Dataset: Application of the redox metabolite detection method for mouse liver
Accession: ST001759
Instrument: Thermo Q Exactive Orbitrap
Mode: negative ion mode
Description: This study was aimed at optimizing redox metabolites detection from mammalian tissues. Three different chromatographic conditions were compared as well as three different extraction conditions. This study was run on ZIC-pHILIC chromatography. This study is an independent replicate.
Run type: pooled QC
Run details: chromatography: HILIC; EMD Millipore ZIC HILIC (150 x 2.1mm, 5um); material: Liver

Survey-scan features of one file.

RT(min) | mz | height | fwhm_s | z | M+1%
2.89 | 89.024 | 2.4e5 | 54 | - | -
3.02 | 157.014 | 2.6e5 | 14 | - | -
3.04 | 148.994 | 5.9e5 | 42 | - | -
3.04 | 120.999 | 2.0e5 | 23 | - | -
3.04 | 188.939 | 1.3e5 | 65 | - | -
3.14 | 194.906 | 1.2e5 | 9 | - | -
3.17 | 135.971 | 8.5e5 | 36 | - | -
3.17 | 146.966 | 1.9e5 | 65 | - | -
3.17 | 172.958 | 1.2e5 | 92 | - | -
3.19 | 228.932 | 1.1e5 | 60 | - | -
3.22 | 121.041 | 3.1e5 | 14 | 1 | 9
3.30 | 178.992 | 1.1e6 | 81 | - | -
3.30 | 144.067 | 1.6e5 | 17 | - | -
3.30 | 86.000 | 1.6e5 | 178 | - | -
3.30 | 116.929 | 1.5e5 | 6 | - | -
3.30 | 414.097 | 1.1e5 | 27 | 1 | 22
3.35 | 154.963 | 2.4e5 | 9 | - | -
3.35 | 120.999 | 1.7e5 | 12 | - | -
3.37 | 134.047 | 1.7e5 | 17 | - | -
3.42 | 183.066 | 3.6e5 | 14 | 1 | 11
3.42 | 154.963 | 2.9e5 | 12 | - | -
3.42 | 126.968 | 1.0e5 | 20 | - | -
3.45 | 184.961 | 9.0e5 | 23 | - | -
3.45 | 138.986 | 3.5e5 | 5 | - | -
3.47 | 426.938 | 3.6e6 | 15 | 1 | 15
3.47 | 110.991 | 2.8e5 | 11 | - | -
3.47 | 228.951 | 1.8e5 | 18 | - | -
3.47 | 292.965 | 1.5e5 | 15 | 1 | 15
3.52 | 138.986 | 3.1e6 | 6 | - | -
3.52 | 120.999 | 1.8e5 | 30 | - | -
3.55 | 94.981 | 2.9e6 | 57 | - | -
3.55 | 456.940 | 1.8e5 | 12 | 1 | 16
3.55 | 129.092 | 1.8e5 | 44 | - | -
3.55 | 96.977 | 1.3e5 | 60 | - | -
3.60 | 91.022 | 1.1e6 | 15 | - | -
3.62 | 110.991 | 1.1e6 | 7 | 1 | 3
3.65 | 416.947 | 7.3e5 | 46 | - | -
3.65 | 153.992 | 3.6e5 | 9 | - | -
3.65 | 87.045 | 2.3e5 | 221 | - | -
3.65 | 834.905 | 2.1e5 | 39 | - | -
3.65 | 707.145 | 1.0e5 | 13 | - | -
3.67 | 185.009 | 6.2e5 | 16 | - | -
3.69 | 243.985 | 1.5e5 | 12 | - | -
3.69 | 262.983 | 1.5e5 | 16 | - | -
3.69 | 280.236 | 1.2e5 | 6 | - | -
3.69 | 395.176 | 1.0e5 | 22 | - | -
3.71 | 394.931 | 3.0e5 | 12 | - | -
3.72 | 94.981 | 3.0e6 | 7 | - | -
3.72 | 122.991 | 2.1e6 | 9 | - | -
3.72 | 432.921 | 1.1e5 | 7 | - | -
3.74 | 343.967 | 1.6e5 | 27 | - | -
3.74 | 230.981 | 4.7e5 | 9 | - | -
3.74 | 306.967 | 1.3e5 | 3 | - | -
3.77 | 199.010 | 9.3e5 | 21 | 1 | 11
3.77 | 242.982 | 8.4e5 | 21 | - | -
3.77 | 257.963 | 4.1e5 | 6 | - | -
3.77 | 275.972 | 3.3e5 | 15 | - | -
3.77 | 398.968 | 3.0e5 | 22 | - | -
3.77 | 123.994 | 2.4e5 | 18 | - | -
3.77 | 305.970 | 2.3e5 | 12 | - | -
3.77 | 259.970 | 1.7e5 | 18 | - | -
3.77 | 256.974 | 1.6e5 | 9 | - | -
3.77 | 234.969 | 1.3e5 | 5 | - | -
3.77 | 394.908 | 1.2e5 | 9 | - | -
3.77 | 164.989 | 1.1e5 | 25 | - | -
3.79 | 124.994 | 4.4e5 | 22 | - | -
3.79 | 115.076 | 4.0e5 | 57 | - | -
3.79 | 394.923 | 2.8e5 | 9 | - | -
3.79 | 177.979 | 1.7e5 | 16 | - | -
3.79 | 201.021 | 1.6e5 | 16 | - | -
3.79 | 662.126 | 1.0e5 | 25 | - | -
3.82 | 257.982 | 1.8e8 | 20 | 1 | 13
3.82 | 229.987 | 1.7e7 | 20 | - | -
3.82 | 273.976 | 3.5e6 | 19 | 1 | 16
3.82 | 94.981 | 2.9e6 | 6 | - | -
3.82 | 303.975 | 2.8e6 | 18 | 1 | 18
3.82 | 260.980 | 2.1e6 | 19 | - | -
3.82 | 260.992 | 1.7e6 | 21 | 1 | 12
3.82 | 231.982 | 1.5e6 | 19 | - | -
3.82 | 261.980 | 1.3e6 | 19 | - | -
3.82 | 232.974 | 1.2e6 | 19 | - | -
3.82 | 227.005 | 1.1e6 | 18 | 1 | 11
3.82 | 213.992 | 8.0e5 | 21 | - | -
3.82 | 233.981 | 6.4e5 | 18 | - | -
3.82 | 204.979 | 4.2e5 | 19 | - | -
3.82 | 217.987 | 4.0e5 | 21 | - | -
3.82 | 216.979 | 4.0e5 | 18 | - | -
3.82 | 193.008 | 3.9e5 | 30 | - | -
3.82 | 245.982 | 3.7e5 | 14 | - | -
3.82 | 215.995 | 3.6e5 | 21 | - | -
3.82 | 151.981 | 3.4e5 | 24 | - | -
3.82 | 162.002 | 2.9e5 | 18 | - | -
3.82 | 201.002 | 2.8e5 | 16 | - | -
3.82 | 228.979 | 2.7e5 | 3 | - | -
3.82 | 175.010 | 2.1e5 | 24 | - | -
3.82 | 139.985 | 1.8e5 | 24 | - | -
3.82 | 134.007 | 1.6e5 | 18 | - | -
3.82 | 202.987 | 1.2e5 | 9 | - | -
3.82 | 189.992 | 1.1e5 | 12 | - | -
3.82 | 242.221 | 1.1e5 | 11 | - | -
3.82 | 173.007 | 1.0e5 | 10 | - | -
3.84 | 394.965 | 2.3e8 | 21 | 1 | 16
3.84 | 138.986 | 2.3e7 | 21 | 1 | 7
3.84 | 153.997 | 1.5e7 | 24 | 1 | 6
3.84 | 790.942 | 1.5e7 | 22 | 1 | 34
3.84 | 152.989 | 1.3e7 | 21 | - | -
3.84 | 169.992 | 8.5e6 | 21 | 1 | 7
3.84 | 197.987 | 8.0e6 | 21 | 1 | 8
3.84 | 275.979 | 3.7e6 | 18 | - | -
3.84 | 110.991 | 2.6e6 | 15 | 1 | 7
3.84 | 231.990 | 1.5e6 | 21 | 1 | 15
3.84 | 812.924 | 1.1e6 | 30 | 1 | 37
3.84 | 276.988 | 8.4e5 | 19 | - | -
3.84 | 107.991 | 6.8e5 | 21 | - | -
3.84 | 87.885 | 4.9e5 | 21 | - | -
3.84 | 321.985 | 4.3e5 | 15 | - | -
3.84 | 244.973 | 4.2e5 | 16 | - | -
3.84 | 261.973 | 4.0e5 | 7 | 1 | 19
3.84 | 98.743 | 3.9e5 | 22 | - | -
3.84 | 531.944 | 3.8e5 | 17 | 1 | 24
3.84 | 398.956 | 3.5e5 | 7 | - | -
3.84 | 87.883 | 3.5e5 | 22 | - | -
3.84 | 277.996 | 3.3e5 | 7 | - | -
3.84 | 661.122 | 2.6e5 | 28 | - | -
3.84 | 171.015 | 2.5e5 | 22 | - | -
3.84 | 168.984 | 2.2e5 | 16 | - | -
3.84 | 225.997 | 1.7e5 | 12 | - | -
3.84 | 689.155 | 1.6e5 | 14 | - | -
3.84 | 87.996 | 1.3e5 | 13 | - | -
3.84 | 372.957 | 1.3e5 | 17 | - | -
3.84 | 154.963 | 1.2e5 | 7 | - | -
3.84 | 154.997 | 1.2e5 | 13 | - | -
3.84 | 235.171 | 1.2e5 | 9 | - | -
3.84 | 78.906 | 1.2e5 | 21 | - | -
3.84 | 432.921 | 1.1e5 | 6 | - | -
3.84 | 184.023 | 1.0e5 | 10 | - | -
3.86 | 306.985 | 2.2e7 | 21 | 1 | 13
3.87 | 259.977 | 1.6e7 | 19 | - | -
3.87 | 350.976 | 6.0e6 | 19 | 1 | 14
3.87 | 230.990 | 2.0e6 | 19 | - | -
3.87 | 196.979 | 1.7e6 | 21 | - | -
3.87 | 200.018 | 1.3e6 | 21 | - | -
3.87 | 91.022 | 1.1e6 | 16 | - | -
3.87 | 494.891 | 8.5e5 | 3 | - | -
3.87 | 257.970 | 8.1e5 | 7 | - | -
3.87 | 205.987 | 7.5e5 | 21 | - | -
3.87 | 228.013 | 7.3e5 | 20 | 1 | 22
3.87 | 154.985 | 5.8e5 | 24 | - | -
3.87 | 258.000 | 5.2e5 | 12 | - | -
3.87 | 203.995 | 4.2e5 | 16 | - | -
3.87 | 277.976 | 3.3e5 | 19 | - | -
3.87 | 229.959 | 2.7e5 | 7 | - | -
3.87 | 106.996 | 2.4e5 | 19 | - | -
3.87 | 185.969 | 2.2e5 | 22 | - | -
3.87 | 123.999 | 2.2e5 | 10 | - | -
3.87 | 201.992 | 2.2e5 | 21 | - | -
3.87 | 232.986 | 2.1e5 | 12 | - | -
3.87 | 301.011 | 2.0e5 | 14 | - | -
3.87 | 124.987 | 2.0e5 | 4 | - | -
3.87 | 80.965 | 1.8e5 | 444 | - | -
3.87 | 256.974 | 1.6e5 | 10 | - | -
3.87 | 174.002 | 1.6e5 | 21 | - | -
3.87 | 197.481 | 1.6e5 | 6 | - | -
3.87 | 177.092 | 1.3e5 | 568 | - | -
3.87 | 228.205 | 1.2e5 | 9 | - | -
3.87 | 228.996 | 1.2e5 | 4 | - | -
3.89 | 226.009 | 1.2e5 | 13 | - | -
3.89 | 138.020 | 1.2e6 | 21 | - | -
3.89 | 172.023 | 5.3e5 | 19 | - | -
3.89 | 171.988 | 3.9e5 | 21 | - | -
3.89 | 257.963 | 3.1e5 | 7 | - | -
3.89 | 214.987 | 2.5e5 | 6 | - | -
3.89 | 93.035 | 1.9e5 | 100 | - | -
3.89 | 129.092 | 1.9e5 | 246 | - | -
3.89 | 205.974 | 1.3e5 | 12 | - | -
3.89 | 239.060 | 1.1e5 | 6 | - | -
3.92 | 135.986 | 3.3e5 | 21 | - | -
3.92 | 417.951 | 1.5e5 | 42 | - | -
3.94 | 103.040 | 1.5e5 | 19 | - | -
3.94 | 257.935 | 1.1e5 | 10 | - | -
3.94 | 123.986 | 1.1e5 | 7 | - | -
3.96 | 75.009 | 1.4e5 | 18 | - | -
3.96 | 312.172 | 1.2e5 | 99 | - | -
3.96 | 213.186 | 1.1e5 | 125 | - | -
3.96 | 418.943 | 1.1e5 | 8 | - | -
3.99 | 395.995 | 1.1e5 | 6 | - | -
3.99 | 707.145 | 1.1e5 | 13 | - | -
4.01 | 94.981 | 3.1e6 | 7 | - | -
4.04 | 144.111 | 1.0e5 | 314 | - | -
4.08 | 494.890 | 2.6e5 | 3 | 1 | 27
4.09 | 94.981 | 2.8e6 | 5 | - | -
4.09 | 456.940 | 2.1e5 | 15 | - | -
4.11 | 134.047 | 1.5e5 | 27 | - | -
4.14 | 121.030 | 3.5e5 | 66 | - | -
4.14 | 93.035 | 1.6e5 | 175 | - | -
4.16 | 76.970 | 2.9e5 | 134 | - | -
4.19 | 135.971 | 8.7e5 | 48 | - | -
4.26 | 94.981 | 3.0e6 | 8 | - | -
4.29 | 138.986 | 5.6e5 | 12 | - | -
4.29 | 71.014 | 1.0e5 | 23 | - | -
4.49 | 115.076 | 3.9e5 | 14 | - | -
4.54 | 138.986 | 3.4e5 | 29 | - | -
4.54 | 272.002 | 2.5e5 | 20 | 1 | 18
4.54 | 790.943 | 2.4e5 | 6 | - | -
4.57 | 228.013 | 5.6e5 | 21 | - | -
4.59 | 198.015 | 1.4e5 | 23 | - | -
4.62 | 362.993 | 1.0e6 | 21 | 1 | 19
4.62 | 275.013 | 9.2e5 | 21 | 1 | 12
4.62 | 166.018 | 1.6e5 | 21 | - | -
4.64 | 96.977 | 1.2e5 | 59 | - | -
4.67 | 94.981 | 3.0e6 | 36 | - | -
4.72 | 115.076 | 3.9e5 | 12 | - | -
4.77 | 111.020 | 4.2e5 | 8 | - | -
4.82 | 121.030 | 3.3e5 | 41 | - | -
4.82 | 89.024 | 3.2e5 | 73 | - | -
4.84 | 164.072 | 3.9e5 | 21 | 1 | 11
4.84 | 96.978 | 1.1e5 | 14 | - | -
4.89 | 135.971 | 9.7e5 | 133 | - | -
4.89 | 111.020 | 6.1e5 | 5 | - | -
4.89 | 306.058 | 2.9e5 | 19 | - | -
4.89 | 243.062 | 9.9e4 | 18 | - | -
4.92 | 89.025 | 1.5e6 | 6 | - | -
4.92 | 103.040 | 2.5e5 | 23 | - | -
4.92 | 265.044 | 1.0e5 | 18 | - | -
4.99 | 76.970 | 2.9e5 | 86 | - | -
5.07 | 115.077 | 4.1e5 | 27 | - | -
5.12 | 89.024 | 9.9e6 | 11 | - | -
5.12 | 162.961 | 1.0e5 | 18 | - | -
5.17 | 95.980 | 1.7e5 | 103 | - | -
5.17 | 186.046 | 1.5e5 | 23 | - | -
5.20 | 90.028 | 3.3e5 | 14 | - | -
5.25 | 89.025 | 1.1e7 | 9 | - | -
5.25 | 135.032 | 1.6e5 | 18 | - | -
5.27 | 96.978 | 1.1e5 | 18 | - | -
5.32 | 89.025 | 8.0e6 | 6 | - | -
5.35 | 187.042 | 6.5e5 | 21 | - | -
5.37 | 364.991 | 3.8e5 | 21 | - | -
5.42 | 96.977 | 1.0e5 | 24 | - | -
5.45 | 274.000 | 1.1e5 | 23 | - | -
5.47 | 130.087 | 6.0e5 | 9 | - | -
5.50 | 394.966 | 4.8e6 | 3 | 1 | 15
5.50 | 306.985 | 3.8e5 | 3 | 1 | 11
5.50 | 146.966 | 1.7e5 | 45 | - | -
5.57 | 121.030 | 3.4e5 | 23 | - | -
5.62 | 394.965 | 3.3e6 | 3 | 1 | 15
5.62 | 306.985 | 2.1e5 | 3 | 1 | 12
5.72 | 115.076 | 3.9e5 | 39 | - | -
5.72 | 128.035 | 1.8e5 | 20 | - | -
5.75 | 100.986 | 2.4e5 | 128 | - | -
5.82 | 89.024 | 6.4e5 | 9 | 1 | 3
5.87 | 289.056 | 1.1e5 | 20 | - | -
5.92 | 267.073 | 8.2e5 | 20 | 1 | 11
5.92 | 89.024 | 5.8e5 | 6 | - | -
5.92 | 135.032 | 2.9e5 | 18 | 1 | 7
5.97 | 121.030 | 3.3e5 | 9 | - | -
6.00 | 89.024 | 5.0e5 | 14 | - | -
6.05 | 394.965 | 2.4e6 | 5 | 1 | 16
6.05 | 306.985 | 1.8e5 | 4 | - | -
6.08 | 254.015 | 3.7e5 | 38 | - | -
6.08 | 96.977 | 9.8e4 | 9 | - | -
6.10 | 115.076 | 3.8e5 | 15 | - | -
6.18 | 394.966 | 2.0e6 | 4 | - | -
6.18 | 121.030 | 3.4e5 | 14 | - | -
6.18 | 187.073 | 2.6e5 | 17 | 1 | 8
6.18 | 306.986 | 1.7e5 | 4 | 1 | 14
6.18 | 396.961 | 1.6e5 | 4 | 1 | 12
6.18 | 203.083 | 1.2e5 | 20 | - | -
6.20 | 236.005 | 1.1e5 | 34 | - | -
6.25 | 187.025 | 2.9e5 | 20 | 1 | 10
6.25 | 124.991 | 1.0e5 | 12 | - | -
6.28 | 76.970 | 2.9e5 | 27 | - | -
6.30 | 394.966 | 1.2e6 | 5 | 1 | 12
6.33 | 89.024 | 4.2e5 | 9 | - | -
6.33 | 121.030 | 3.1e5 | 8 | - | -
6.33 | 100.986 | 2.5e5 | 30 | - | -
6.33 | 101.061 | 2.1e5 | 376 | - | -
6.35 | 115.076 | 3.8e5 | 11 | - | -
6.38 | 94.981 | 2.7e6 | 9 | - | -
6.45 | 394.966 | 9.2e5 | 3 | 1 | 19
6.48 | 94.981 | 2.7e6 | 11 | - | -
6.58 | 115.076 | 3.8e5 | 11 | - | -
6.63 | 94.981 | 2.8e6 | 38 | - | -
6.63 | 135.971 | 9.0e5 | 18 | - | -
6.63 | 129.019 | 4.8e5 | 53 | 1 | 6
6.63 | 89.025 | 3.9e5 | 14 | - | -
6.63 | 191.020 | 3.9e5 | 29 | - | -
6.63 | 96.978 | 1.0e5 | 15 | - | -
6.65 | 394.965 | 1.8e6 | 4 | 1 | 16
6.65 | 257.981 | 1.3e5 | 4 | 1 | 14
6.65 | 306.985 | 1.3e5 | 4 | 1 | 14
6.65 | 76.970 | 2.6e5 | 35 | - | -
6.65 | 100.986 | 2.5e5 | 26 | - | -
6.65 | 122.968 | 1.3e5 | 184 | - | -
6.70 | 163.062 | 1.1e5 | 33 | - | -
6.73 | 91.022 | 1.0e6 | 38 | - | -
6.78 | 151.026 | 1.2e6 | 21 | 1 | 6
6.78 | 156.943 | 9.9e4 | 9 | - | -
6.83 | 87.045 | 1.7e5 | 78 | - | -
6.85 | 394.966 | 2.1e6 | 3 | 1 | 15
6.85 | 306.986 | 1.6e5 | 3 | - | -
6.85 | 257.982 | 1.6e5 | 3 | - | -
6.90 | 96.978 | 1.2e5 | 8 | - | -
6.96 | 394.966 | 1.6e6 | 6 | 1 | 16
6.96 | 116.072 | 2.2e5 | 8 | - | -
6.96 | 306.986 | 1.2e5 | 6 | 1 | 16
6.96 | 257.982 | 1.0e5 | 6 | - | -
6.98 | 89.024 | 3.5e5 | 29 | - | -
7.01 | 188.939 | 2.0e5 | 220 | - | -
7.03 | 115.077 | 3.7e5 | 15 | 1 | 9
7.03 | 121.030 | 3.2e5 | 42 | - | -
7.03 | 156.943 | 1.1e5 | 8 | - | -
7.06 | 116.072 | 2.9e5 | 14 | 1 | 7
7.06 | 96.977 | 1.0e5 | 11 | - | -
7.08 | 105.019 | 1.4e5 | 29 | - | -
7.13 | 156.943 | 1.1e5 | 6 | - | -
7.16 | 115.076 | 3.8e5 | 12 | - | -
7.16 | 228.932 | 2.7e5 | 101 | - | -
7.16 | 100.986 | 2.4e5 | 18 | - | -
7.16 | 162.961 | 1.3e5 | 65 | - | -
7.20 | 306.986 | 9.9e4 | 7 | 1 | 14
7.21 | 394.966 | 1.5e6 | 7 | 1 | 15
7.21 | 135.971 | 8.9e5 | 36 | - | -
7.21 | 257.982 | 1.2e5 | 6 | - | -
7.26 | 105.019 | 3.1e5 | 11 | - | -
7.26 | 162.961 | 1.5e5 | 11 | - | -
7.31 | 156.943 | 1.0e5 | 9 | - | -
7.33 | 91.022 | 9.6e5 | 9 | - | -
7.33 | 96.977 | 1.0e5 | 8 | - | -
7.36 | 76.970 | 2.5e5 | 32 | - | -
7.38 | 172.958 | 3.8e5 | 95 | - | -
7.38 | 206.950 | 1.3e5 | 149 | - | -
7.43 | 257.982 | 1.3e5 | 5 | 1 | 15
7.43 | 394.966 | 1.9e6 | 6 | 1 | 16
7.43 | 100.986 | 2.4e5 | 12 | - | -
7.43 | 306.986 | 1.7e5 | 6 | 1 | 11
7.43 | 114.056 | 1.3e5 | 20 | - | -
7.46 | 89.024 | 3.2e5 | 12 | - | -
7.46 | 204.913 | 1.0e5 | 180 | - | -
7.51 | 283.069 | 2.4e5 | 15 | - | -
7.51 | 180.067 | 1.6e5 | 20 | - | -
7.51 | 162.961 | 1.3e5 | 68 | - | -
7.53 | 154.948 | 1.2e5 | 91 | - | -
7.53 | 156.943 | 1.2e5 | 12 | - | -
7.61 | 91.022 | 1.0e6 | 21 | - | -
7.68 | 394.966 | 2.0e7 | 3 | 1 | 15
7.68 | 135.971 | 2.8e6 | 6 | 1 | 3
7.68 | 257.982 | 1.9e6 | 3 | - | -
7.68 | 306.986 | 1.5e6 | 3 | - | -
7.68 | 153.997 | 1.3e6 | 6 | - | -
7.68 | 86.000 | 5.8e5 | 6 | - | -
7.68 | 121.030 | 3.3e5 | 11 | - | -
7.68 | 169.992 | 3.3e5 | 6 | - | -
7.68 | 100.986 | 2.9e5 | 23 | - | -
7.68 | 105.989 | 2.9e5 | 6 | - | -
7.68 | 237.125 | 2.7e5 | 3 | 1 | 15
7.68 | 146.966 | 2.5e5 | 6 | - | -
7.68 | 152.989 | 2.2e5 | 6 | - | -
7.68 | 416.948 | 1.7e5 | 3 | - | -
7.71 | 115.077 | 3.7e5 | 14 | - | -
7.71 | 156.943 | 1.2e5 | 29 | - | -
7.73 | 94.981 | 2.6e6 | 45 | - | -
7.73 | 173.009 | 1.4e5 | 39 | - | -
7.75 | 394.966 | 1.1e6 | 3 | 1 | 16
7.76 | 103.004 | 2.1e5 | 9 | - | -
7.84 | 93.035 | 1.6e5 | 63 | - | -
7.86 | 167.021 | 1.4e6 | 18 | 1 | 6
7.86 | 163.025 | 7.5e5 | 20 | 1 | 6
7.86 | 121.030 | 3.3e5 | 5 | - | -
7.86 | 142.999 | 1.1e5 | 41 | - | -
7.91 | 91.022 | 1.1e6 | 20 | - | -
7.91 | 89.025 | 3.6e5 | 11 | - | -
7.91 | 87.045 | 1.7e5 | 56 | - | -
7.94 | 115.077 | 3.9e5 | 14 | - | -
7.96 | 403.556 | 1.2e5 | 13 | - | -
8.01 | 165.041 | 6.7e5 | 29 | 1 | 5
8.01 | 226.997 | 3.8e5 | 26 | 1 | 9
8.03 | 383.115 | 1.3e5 | 15 | 1 | 22
8.04 | 135.030 | 4.4e6 | 18 | 1 | 5
8.04 | 394.966 | 4.3e6 | 3 | 1 | 16
8.04 | 306.986 | 3.1e5 | 3 | 1 | 11
8.04 | 257.982 | 2.9e5 | 3 | - | -
8.04 | 220.008 | 1.6e5 | 11 | - | -
8.04 | 316.991 | 1.3e5 | 16 | - | -
8.09 | 100.986 | 2.2e5 | 14 | - | -
8.14 | 394.966 | 6.0e6 | 3 | 1 | 16
8.14 | 135.971 | 1.3e6 | 17 | 1 | 2
8.14 | 145.014 | 7.1e5 | 17 | 1 | 6
8.14 | 306.986 | 4.0e5 | 3 | 1 | 15
8.14 | 257.982 | 3.8e5 | 3 | 1 | 11
8.14 | 153.997 | 3.7e5 | 6 | - | -
8.14 | 245.043 | 1.6e5 | 14 | 1 | 9
8.14 | 86.000 | 1.3e5 | 6 | - | -
8.21 | 89.024 | 3.2e5 | 20 | - | -
8.24 | 91.022 | 9.7e5 | 9 | - | -
8.26 | 394.966 | 1.5e6 | 3 | 1 | 18
8.26 | 572.081 | 1.4e5 | 13 | - | -
8.31 | 100.986 | 2.3e5 | 44 | - | -
8.31 | 156.943 | 1.6e5 | 24 | - | -
8.31 | 140.978 | 1.2e5 | 247 | - | -
8.36 | 91.022 | 9.9e5 | 9 | - | -
